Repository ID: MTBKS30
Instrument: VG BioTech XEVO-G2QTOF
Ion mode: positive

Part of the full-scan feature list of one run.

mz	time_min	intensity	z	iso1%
275.176	7.39	2.7e2	-	-
184.984	7.39	2.2e2	-	-
506.315	7.39	1.6e2	-	-
143.070	7.41	6.2e2	-	-
305.130	7.41	5.4e2	-	-
285.182	7.41	5.1e2	-	-
264.102	7.41	3.2e2	-	-
263.144	7.41	2.9e2	-	-
142.123	7.41	2.7e2	-	-
171.082	7.41	2.6e2	-	-
305.626	7.41	1.4e2	-	-
470.273	7.41	1.3e2	-	-
184.989	7.45	3.3e2	-	-
548.322	7.45	1.7e2	-	-
516.336	7.46	3.9e2	-	-
203.178	7.46	3.1e2	-	-
151.034	7.46	1.5e2	-	-
188.958	7.46	1.5e2	-	-
135.078	7.47	1.9e2	-	-
140.996	7.47	1.6e2	-	-
156.992	7.47	1.5e2	-	-
301.175	7.47	1.5e2	-	-
488.289	7.48	3.9e2	-	-
150.023	7.48	2.7e2	-	-
111.519	7.48	2.0e2	-	-
293.197	7.49	2.6e2	-	-
486.259	7.49	2.0e2	-	-
295.216	7.49	1.4e2	-	-
516.311	7.49	1.3e2	-	-
90.507	7.50	3.0e2	-	-
509.244	7.50	1.3e2	-	-
433.234	7.51	2.8e2	-	-
388.182	7.51	1.5e2	-	-
325.243	7.51	3.1e2	-	-
90.504	7.51	2.7e2	-	-
139.988	7.51	1.8e2	-	-
158.002	7.52	6.2e2	-	-
265.155	7.52	3.4e2	-	-
130.965	7.52	1.4e2	-	-
149.026	7.52	4.1e2	-	-
224.164	7.52	3.0e2	-	-
111.519	7.52	2.4e2	-	-
455.270	7.52	2.1e2	-	-
516.348	7.52	1.8e2	-	-
433.241	7.53	3.2e2	-	-
436.258	7.53	2.9e2	-	-
509.215	7.53	2.6e2	-	-
283.165	7.53	2.4e2	-	-
301.175	7.53	1.3e2	-	-
139.985	7.54	2.9e2	-	-
153.129	7.54	1.9e2	-	-
471.275	7.55	7.0e2	-	-
454.274	7.55	3.5e2	-	-
504.306	7.55	2.8e2	-	-
110.017	7.55	2.1e2	-	-
171.150	7.55	1.7e2	-	-
560.335	7.55	2.9e2	-	-
509.234	7.55	2.1e2	-	-
184.986	7.56	3.9e2	-	-
327.129	7.56	2.6e2	2	54
454.256	7.56	2.6e2	-	-
451.239	7.56	2.3e2	-	-
163.043	7.56	2.3e2	-	-
530.308	7.56	2.0e2	-	-
479.270	7.56	1.6e2	-	-
469.259	7.59	5.7e2	1	27
265.158	7.59	3.4e2	-	-
111.523	7.59	3.1e2	-	-
485.260	7.59	2.9e2	-	-
147.931	7.59	2.1e2	-	-
554.241	7.59	1.7e2	-	-
268.177	7.59	1.6e2	-	-
188.957	7.59	1.6e2	-	-
479.260	7.60	5.4e2	-	-
306.614	7.60	2.3e2	-	-
515.284	7.60	2.3e2	-	-
149.930	7.60	1.9e2	-	-
531.311	7.60	1.6e2	-	-
449.233	7.60	1.3e2	-	-
491.299	7.61	6.7e2	-	-
186.982	7.61	3.6e2	-	-
491.289	7.61	3.4e2	-	-
516.271	7.61	2.6e2	-	-
523.206	7.61	1.6e2	-	-
171.151	7.61	1.4e2	-	-
253.216	7.61	1.3e2	-	-
327.138	7.61	3.3e2	-	-
533.326	7.61	2.0e2	-	-
293.209	7.61	1.8e2	-	-
265.152	7.61	1.4e2	-	-
525.221	7.62	2.1e2	-	-
295.225	7.62	1.4e2	-	-
480.261	7.62	2.1e2	-	-
328.134	7.62	1.4e2	-	-
186.953	7.62	1.3e2	-	-
717.386	7.63	4.5e2	1	37
158.961	7.63	4.2e2	-	-
190.957	7.63	1.9e2	-	-
479.268	7.63	3.5e2	-	-
130.007	7.63	2.6e2	-	-
195.991	7.63	1.7e2	-	-
169.977	7.64	1.9e2	-	-
489.314	7.65	2.3e2	-	-
140.994	7.65	2.1e2	-	-
479.247	7.65	2.0e2	-	-
436.255	7.65	5.1e2	-	-
516.334	7.65	4.1e2	-	-
502.309	7.65	2.5e2	-	-
283.163	7.65	1.7e2	-	-
504.286	7.65	1.5e2	-	-
509.229	7.66	5.0e2	-	-
184.989	7.66	2.5e2	-	-
608.361	7.68	1.6e2	-	-
112.521	7.68	1.4e2	-	-
507.215	7.68	2.7e2	-	-
130.048	7.68	1.6e2	-	-
143.958	7.68	1.3e2	-	-
163.037	7.69	2.1e2	-	-
433.237	7.69	2.0e2	-	-
471.273	7.69	1.5e2	-	-
521.320	7.69	1.3e2	-	-
265.161	7.69	3.0e2	-	-
149.930	7.69	1.8e2	-	-
143.039	7.69	1.7e2	-	-
171.149	7.69	1.6e2	-	-
199.170	7.70	1.7e2	-	-
284.170	7.70	1.3e2	-	-
417.240	7.70	3.0e2	-	-
486.280	7.70	2.4e2	-	-
110.016	7.70	2.2e2	-	-
525.231	7.70	1.6e2	-	-
172.168	7.71	7.6e2	-	-
514.313	7.71	4.5e2	-	-
184.984	7.71	4.4e2	-	-
147.930	7.71	1.4e2	-	-
507.208	7.71	2.4e2	-	-
1003.315	7.71	1.7e2	-	-
1003.577	7.71	1.4e2	-	-
195.995	7.71	1.4e2	-	-
156.990	7.71	1.6e2	-	-
281.245	7.71	1.3e2	-	-
139.990	7.72	3.8e2	-	-
449.237	7.72	1.9e2	-	-
91.503	7.72	1.6e2	-	-
511.190	7.72	1.6e2	-	-
224.164	7.75	3.7e2	-	-
417.242	7.75	1.9e2	-	-
131.531	7.75	1.7e2	-	-
143.043	7.75	1.3e2	-	-
279.231	7.75	1.3e2	-	-
125.096	7.75	1.3e2	-	-
311.209	7.75	3.9e2	-	-
112.517	7.75	2.4e2	-	-
158.965	7.76	2.6e2	-	-
161.133	7.76	1.4e2	-	-
90.503	7.76	2.1e2	-	-
128.106	7.76	1.5e2	-	-
516.338	7.76	1.4e2	-	-
267.174	7.77	4.7e2	-	-
143.038	7.77	1.6e2	-	-
265.158	7.77	2.9e2	-	-
532.311	7.77	1.5e2	-	-
184.982	7.78	2.4e2	-	-
311.193	7.78	1.9e2	-	-
504.293	7.78	1.6e2	-	-
530.306	7.78	1.5e2	-	-
526.228	7.78	1.3e2	-	-
415.228	7.80	4.2e2	1	26
281.248	7.80	2.2e2	-	-
525.236	7.80	2.0e2	-	-
224.162	7.80	2.0e2	-	-
514.315	7.80	1.6e2	-	-
275.600	7.80	1.5e2	-	-
295.211	7.81	2.2e2	-	-
94.045	7.81	1.5e2	-	-
186.981	7.81	2.8e2	-	-
471.267	7.81	2.0e2	-	-
186.956	7.81	1.5e2	-	-
487.269	7.81	1.3e2	-	-
157.998	7.82	2.7e2	-	-
184.987	7.82	3.7e2	-	-
90.508	7.82	2.0e2	-	-
130.051	7.82	1.4e2	-	-
224.168	7.83	2.1e2	-	-
112.518	7.83	1.8e2	-	-
111.519	7.83	1.8e2	-	-
269.207	7.83	1.4e2	-	-
128.950	7.84	1.7e2	-	-
149.930	7.84	2.1e2	-	-
532.336	7.84	1.7e2	-	-
147.931	7.84	1.5e2	-	-
163.042	7.85	1.5e2	-	-
90.503	7.86	2.9e2	-	-
135.079	7.86	1.8e2	-	-
163.148	7.86	1.3e2	-	-
130.006	7.86	2.3e2	-	-
169.978	7.86	1.8e2	-	-
188.958	7.87	1.8e2	-	-
153.125	7.87	1.5e2	-	-
190.958	7.87	1.5e2	-	-
525.231	7.90	5.7e2	-	-
532.327	7.90	3.7e2	-	-
283.608	7.90	2.9e2	-	-
130.009	7.90	2.2e2	-	-
295.224	7.90	1.8e2	-	-
283.168	7.90	1.4e2	-	-
265.165	7.90	1.3e2	-	-
197.153	7.90	1.3e2	-	-
415.228	7.91	5.6e2	1	29
283.244	7.91	3.1e2	-	-
526.220	7.92	1.4e2	-	-
504.299	7.92	2.3e2	-	-
533.325	7.93	2.1e2	-	-
505.306	7.93	1.8e2	-	-
265.157	7.93	1.6e2	-	-
111.521	7.93	3.4e2	-	-
434.245	7.93	2.6e2	-	-
514.320	7.93	2.0e2	-	-
163.038	7.93	1.4e2	-	-
489.321	7.93	1.3e2	-	-
296.115	7.94	3.4e2	-	-
131.532	7.94	1.5e2	-	-
509.239	7.95	6.9e2	-	-
987.595	7.95	3.3e2	-	-
489.290	7.95	3.2e2	-	-
470.264	7.95	2.3e2	-	-
963.507	7.95	2.0e2	-	-
112.521	7.95	1.7e2	-	-
91.501	7.95	1.4e2	-	-
125.095	7.96	3.8e2	-	-
923.525	7.96	1.9e2	-	-
455.278	7.96	1.8e2	-	-
980.540	7.96	1.8e2	-	-
296.121	7.98	6.1e2	-	-
958.565	7.98	5.0e2	1	75
435.255	7.98	4.5e2	1	32
943.548	7.98	4.5e2	-	-
123.079	7.98	3.2e2	-	-
297.118	7.98	3.2e2	-	-
555.343	7.98	2.0e2	-	-
157.101	7.98	2.0e2	-	-
258.629	7.98	1.3e2	-	-
493.254	7.99	2.4e2	-	-
407.296	7.99	1.6e2	-	-
186.955	7.99	1.4e2	-	-
268.186	8.00	1.9e2	-	-
437.261	8.01	2.9e2	1	33
435.243	8.01	2.3e2	-	-
130.008	8.01	1.9e2	-	-
156.988	8.01	1.8e2	-	-
251.202	8.01	1.4e2	-	-
110.019	8.04	3.7e2	-	-
295.222	8.04	2.5e2	-	-
186.984	8.04	1.8e2	-	-
148.060	8.04	1.5e2	-	-
90.506	8.04	3.7e2	-	-
141.981	8.04	1.6e2	-	-
91.506	8.04	1.6e2	-	-
437.271	8.05	3.0e2	-	-
130.047	8.05	1.7e2	-	-
112.519	8.05	1.7e2	-	-
532.319	8.05	1.5e2	-	-
171.148	8.05	1.3e2	-	-
113.016	8.05	2.2e2	-	-
224.166	8.06	2.4e2	-	-
135.082	8.06	1.8e2	-	-
149.930	8.06	1.7e2	-	-
182.960	8.06	1.4e2	-	-
188.957	8.06	1.4e2	-	-
142.122	8.06	5.4e2	-	-
451.252	8.06	1.7e2	-	-
279.228	8.06	1.4e2	-	-
130.011	8.06	1.3e2	-	-
158.962	8.07	4.2e2	-	-
504.307	8.07	1.8e2	-	-
199.167	8.07	1.5e2	-	-
91.503	8.07	2.1e2	-	-
149.928	8.08	1.5e2	-	-
184.986	8.09	5.5e2	-	-
281.248	8.09	2.5e2	-	-
139.986	8.10	4.3e2	-	-
129.128	8.10	2.8e2	-	-
451.244	8.10	2.5e2	-	-
186.981	8.10	1.7e2	-	-
279.233	8.10	1.6e2	-	-
182.963	8.10	1.4e2	-	-
169.978	8.10	2.4e2	-	-
224.162	8.10	2.3e2	-	-
213.187	8.10	1.7e2	-	-
111.521	8.11	2.8e2	-	-
184.085	8.11	2.3e2	-	-
163.039	8.11	1.8e2	-	-
199.172	8.11	1.3e2	-	-
130.052	8.11	1.3e2	-	-
432.220	8.12	2.2e2	-	-
111.116	8.12	1.5e2	-	-
431.224	8.13	6.9e2	-	-
493.228	8.13	1.7e2	-	-
530.309	8.13	1.3e2	-	-
431.211	8.13	5.0e2	-	-
431.231	8.13	3.8e2	-	-
468.254	8.13	2.5e2	-	-
546.320	8.13	1.5e2	-	-
130.007	8.14	2.9e2	-	-
486.315	8.14	2.2e2	-	-
269.192	8.15	6.2e2	-	-
500.339	8.15	6.2e2	-	-
419.256	8.15	5.2e2	-	-
438.268	8.15	2.9e2	-	-
282.597	8.15	1.7e2	-	-
419.260	8.15	6.7e2	-	-
924.546	8.15	1.8e2	-	-
433.241	8.15	1.8e2	-	-
499.317	8.16	2.8e2	-	-
451.248	8.17	4.3e2	1	35
507.219	8.17	3.9e2	-	-
401.245	8.17	2.5e2	-	-
417.235	8.17	2.0e2	-	-
473.294	8.17	1.8e2	-	-
391.274	8.17	1.7e2	-	-
492.312	8.17	1.5e2	-	-
265.158	8.20	6.3e2	-	-
285.183	8.20	4.0e2	-	-
500.312	8.20	3.5e2	-	-
391.262	8.20	2.6e2	-	-
407.219	8.20	2.5e2	-	-
473.309	8.20	1.8e2	-	-
959.325	8.20	1.7e2	1	72
977.509	8.20	1.7e2	-	-
484.309	8.20	1.7e2	-	-
498.249	8.20	1.4e2	-	-
251.201	8.22	5.1e2	-	-
471.283	8.22	4.2e2	-	-
515.752	8.22	3.6e2	-	-
504.298	8.22	3.5e2	-	-
135.116	8.22	2.6e2	-	-
121.103	8.22	1.4e2	-	-
130.010	8.23	1.9e2	-	-
263.119	8.24	2.3e2	-	-
532.338	8.24	2.1e2	-	-
499.338	8.24	1.9e2	-	-
258.277	8.25	2.5e2	-	-
490.320	8.26	2.3e2	-	-
295.205	8.26	2.7e2	-	-
335.255	8.26	2.3e2	-	-
311.027	8.26	1.3e2	-	-
518.353	8.27	2.1e2	-	-
188.957	8.27	1.6e2	-	-
182.963	8.27	1.4e2	-	-
471.266	8.27	1.7e2	-	-
504.335	8.27	1.7e2	-	-
113.018	8.27	1.4e2	-	-
224.166	8.28	3.8e2	-	-
419.249	8.28	2.2e2	-	-
417.241	8.28	2.3e2	-	-
163.042	8.28	2.0e2	-	-
156.989	8.28	1.7e2	-	-
484.298	8.28	1.4e2	-	-
130.051	8.29	2.3e2	-	-
471.297	8.29	2.0e2	-	-
511.238	8.29	1.4e2	-	-
110.019	8.29	2.4e2	-	-
469.251	8.29	2.2e2	-	-
195.996	8.29	1.8e2	-	-
141.985	8.29	1.6e2	-	-
147.930	8.29	1.4e2	-	-
491.227	8.30	4.8e2	-	-
169.087	8.30	3.3e2	-	-
471.289	8.30	2.9e2	-	-
518.360	8.30	1.8e2	-	-
171.103	8.30	1.7e2	-	-
511.260	8.30	1.4e2	-	-
199.171	8.30	1.8e2	-	-
163.036	8.31	1.9e2	-	-
91.504	8.31	1.8e2	-	-
171.098	8.31	1.8e2	-	-
176.090	8.31	1.6e2	-	-
279.228	8.31	1.6e2	-	-
165.980	8.31	1.4e2	-	-
224.160	8.31	2.6e2	-	-
417.247	8.31	1.9e2	-	-
111.118	8.31	1.8e2	-	-
188.953	8.31	1.4e2	-	-
112.518	8.32	1.9e2	-	-
171.101	8.32	1.8e2	-	-
111.520	8.34	4.6e2	-	-
281.245	8.34	3.0e2	-	-
131.530	8.34	2.1e2	-	-
154.990	8.34	1.4e2	-	-
148.060	8.35	2.0e2	-	-
110.020	8.35	1.8e2	-	-
186.982	8.36	2.3e2	-	-
169.086	8.36	3.3e2	-	-
295.220	8.36	1.7e2	-	-
279.228	8.37	3.1e2	-	-
215.177	8.37	1.7e2	-	-
190.958	8.37	1.4e2	-	-
449.237	8.37	1.3e2	-	-
184.985	8.37	6.4e2	-	-
525.241	8.37	3.6e2	-	-
